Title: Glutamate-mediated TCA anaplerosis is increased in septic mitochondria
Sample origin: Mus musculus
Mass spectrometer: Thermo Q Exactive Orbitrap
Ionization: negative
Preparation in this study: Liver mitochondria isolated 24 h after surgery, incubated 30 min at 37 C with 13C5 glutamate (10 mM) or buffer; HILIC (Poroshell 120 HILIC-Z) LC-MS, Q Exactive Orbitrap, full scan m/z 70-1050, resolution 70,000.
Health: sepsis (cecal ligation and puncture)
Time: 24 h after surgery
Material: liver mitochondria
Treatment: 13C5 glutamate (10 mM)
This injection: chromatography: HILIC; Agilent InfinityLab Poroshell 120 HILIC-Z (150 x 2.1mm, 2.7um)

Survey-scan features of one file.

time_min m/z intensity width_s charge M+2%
7.05 247.094 4.3e6 11 1 1
7.05 269.076 1.2e6 10 1 -
7.05 260.090 6.5e5 18 1 -
7.07 242.079 5.0e5 16 1 -
7.07 282.072 3.6e5 17 - -
7.09 374.134 3.8e5 12 - -
7.09 119.035 3.6e5 16 - -
7.14 221.094 3.3e6 13 1 -
7.17 329.116 6.3e5 15 1 -
7.17 303.097 2.7e5 12 - -
7.27 154.012 9.7e5 51 - -
7.27 203.068 5.6e5 19 - -
7.27 193.036 3.2e5 34 - -
7.27 316.189 2.9e5 17 - -
7.27 113.025 2.4e5 117 - -
7.28 225.050 9.4e5 17 - -
7.28 185.057 7.0e5 26 - -
7.28 113.036 2.3e5 24 - -
7.30 202.988 3.0e5 107 - -
7.31 98.061 2.4e5 125 - -
7.36 330.168 3.7e5 10 1 -
7.37 127.015 1.7e6 72 - -
7.37 286.178 3.4e5 16 1 -
7.39 372.190 3.5e5 8 1 -
7.40 209.005 2.2e5 93 - -
7.43 313.145 2.9e5 8 - -
7.47 119.035 4.5e5 23 - -
7.48 134.048 3.1e6 37 - -
7.48 155.119 6.1e5 13 1 -
7.49 233.097 2.0e6 13 - -
7.50 315.101 2.7e5 12 - -
7.53 304.116 2.4e5 8 - -
7.55 245.097 2.6e5 59 - -
7.56 134.047 3.0e6 4 - -
7.57 255.061 9.5e5 17 1 -
7.58 233.079 7.8e5 20 1 -
7.58 215.068 5.6e5 18 1 -
7.70 445.055 2.1e5 11 - -
7.71 371.267 2.4e5 12 1 -
7.72 134.048 3.7e6 10 - -
7.73 203.024 4.6e5 100 - -
7.78 195.052 4.8e5 48 - -
7.79 202.027 4.4e5 92 1 -
7.79 241.106 2.3e5 83 - -
7.79 202.029 2.2e5 92 - -
7.79 158.119 2.1e5 130 - -
7.80 103.040 3.9e6 47 - -
7.80 127.015 2.2e6 19 - -
7.80 127.002 1.6e6 120 - -
7.80 119.035 4.8e5 68 - -
7.80 171.028 4.5e5 97 - -
7.80 157.012 3.7e5 97 - -
7.80 179.057 2.6e5 37 - -
7.81 99.009 3.9e5 134 - -
7.87 288.157 4.3e5 13 1 -
7.89 317.113 3.0e6 11 1 -
7.90 399.116 5.0e5 11 1 -
7.90 361.139 2.4e5 11 1 -
7.91 236.107 2.2e5 11 - -
7.92 414.237 3.7e5 9 1 -
7.92 502.207 3.5e5 16 - -
7.94 222.091 2.3e5 9 - -
7.95 347.123 2.7e5 11 - -
7.96 303.097 2.8e6 10 1 -
7.96 147.020 5.3e5 436 - -
7.96 317.126 4.2e5 8 - -
7.97 385.100 4.9e5 10 - -
7.98 451.269 4.9e5 11 1 -
7.99 333.108 1.5e6 9 1 -
7.99 164.072 2.9e5 11 - -
7.99 357.142 2.5e5 8 - -
8.00 346.163 4.7e5 8 1 -
8.01 292.131 5.0e6 8 1 1
8.01 374.134 3.7e5 8 1 -
8.01 415.111 2.8e5 9 1 -
8.02 133.052 1.1e6 9 - -
8.02 351.180 3.4e5 8 1 -
8.03 314.209 6.9e5 20 1 -
8.05 103.040 4.2e6 13 - -
8.05 277.120 5.3e5 26 1 -
8.06 528.186 5.3e5 6 1 -
8.08 320.162 8.0e5 11 1 -
8.08 332.184 2.9e5 8 - -
8.09 488.191 6.1e5 12 1 -
8.09 518.202 3.6e5 8 1 -
8.09 486.270 2.1e5 6 - -
8.10 312.096 1.2e6 5 1 -
8.10 135.044 9.6e5 5 1 -
8.10 107.037 8.3e5 5 - -
8.10 342.106 5.1e5 6 - -
8.10 327.109 3.8e5 5 - -
8.10 381.010 2.9e5 85 - -
8.10 533.188 2.8e5 4 - -
8.10 368.122 2.2e5 6 - -
8.11 302.067 4.5e6 6 1 32
8.11 103.040 4.3e6 3 - -
8.11 370.138 2.0e6 5 1 4
8.11 302.173 5.9e5 7 1 -
8.11 356.122 3.8e5 5 - -
8.11 408.115 3.1e5 5 - -
8.11 92.026 2.6e5 5 - -
8.11 348.093 2.4e5 5 - -
8.12 536.285 5.4e5 7 1 -
8.13 378.216 4.6e5 7 1 -
8.14 336.157 3.8e5 8 1 -
8.16 217.004 4.8e6 108 1 -
8.16 133.052 1.0e6 2 - -
8.17 201.026 3.2e6 103 - -
8.17 223.021 1.7e6 97 1 -
8.17 305.024 9.9e5 84 1 -
8.17 299.007 7.6e5 96 - -
8.17 283.029 6.1e5 94 1 -
8.19 103.040 4.7e6 6 - -
8.20 133.052 1.1e6 4 - -
8.22 365.095 3.5e5 5 1 -
8.23 321.131 3.2e6 5 1 -
8.23 313.103 1.8e6 8 1 -
8.23 343.113 1.1e6 5 1 -
8.23 335.085 1.0e6 8 1 -
8.23 253.081 9.0e5 8 1 -
8.23 116.072 2.9e5 8 - -
8.23 248.097 2.3e5 5 - -
8.23 357.129 2.2e5 6 - -
8.24 151.063 5.1e6 32 - -
8.24 187.109 2.4e6 8 1 -
8.24 232.097 3.5e5 8 - -
8.24 155.002 3.3e5 101 - -
8.24 316.189 3.0e5 8 - -
8.24 115.088 2.2e5 6 - -
8.24 172.135 2.1e5 9 - -
8.25 365.158 3.0e5 5 - -
8.26 247.113 3.6e6 8 1 5
8.28 329.116 3.3e5 8 - -
8.30 221.094 4.1e6 7 1 -
8.30 347.123 2.0e6 7 1 -
8.30 290.115 1.7e6 6 1 -
8.30 429.127 3.5e5 7 1 -
8.30 391.150 2.3e5 6 - -
8.30 372.119 2.1e5 7 - -
8.31 343.092 2.3e6 5 1 -
8.31 365.074 5.3e5 5 1 -
8.31 284.162 4.2e5 11 1 -
8.31 287.995 2.2e5 113 - -
8.32 406.098 1.4e6 6 1 -
8.32 373.174 5.6e5 5 1 -
8.32 116.036 3.4e5 30 - -
8.33 133.052 9.2e5 12 - -
8.33 105.020 7.3e5 23 - -
8.33 261.030 2.5e5 65 - -
8.33 183.028 2.4e5 89 - -
8.34 360.178 1.2e6 6 1 -
8.34 365.196 2.8e5 7 - -
8.35 291.103 5.9e5 8 1 -
8.35 387.027 3.8e5 76 1 -
8.37 116.973 4.0e5 83 - -
8.38 267.047 3.2e5 65 - -
8.38 156.991 3.1e5 97 - -
8.39 181.010 4.2e5 145 - -
8.40 249.979 2.3e5 149 - -
8.42 185.044 2.0e6 67 - -
8.42 249.056 4.6e5 10 - -
8.42 201.039 2.2e5 61 - -
8.43 255.149 5.3e5 6 - -
8.43 331.142 5.1e5 6 1 -
8.44 272.114 1.7e6 6 1 -
8.44 349.100 1.4e6 7 1 -
8.44 227.104 6.6e5 7 1 -
8.44 355.089 5.8e5 5 1 -
8.44 249.128 5.5e5 6 - -
8.44 332.135 5.0e5 7 - -
8.44 205.138 4.2e5 6 - -
8.44 354.117 4.1e5 6 - -
8.44 246.112 3.7e5 6 - -
8.44 303.074 2.6e5 7 - -
8.44 431.104 2.3e5 6 - -
8.44 343.083 2.3e5 6 - -
8.45 327.118 1.8e6 6 1 -
8.45 116.072 3.8e5 7 - -
8.45 371.145 3.6e5 6 1 -
8.46 78.959 2.4e6 10 - -
8.46 201.125 1.6e6 7 1 -
8.47 317.113 1.3e6 8 - -
8.47 157.135 3.3e5 7 - -
8.47 245.120 2.6e5 6 - -
8.48 278.107 4.4e5 5 - -
8.48 330.168 2.9e5 5 - -
8.49 96.970 4.4e6 9 - -
8.49 256.124 1.2e6 5 - -
8.49 409.051 4.8e5 5 - -
8.50 327.047 2.3e6 5 1 -
8.50 152.996 4.0e5 5 - -
8.50 171.007 2.1e5 5 - -
8.51 360.118 6.1e5 6 1 -
8.53 229.070 4.6e5 35 - -
8.53 279.136 4.1e5 5 1 -
8.55 401.131 7.4e5 59 1 -
8.55 483.135 3.1e5 38 - -
8.56 78.959 4.5e6 6 - -
8.56 298.178 2.0e6 8 1 -
8.57 341.110 1.7e6 55 1 -
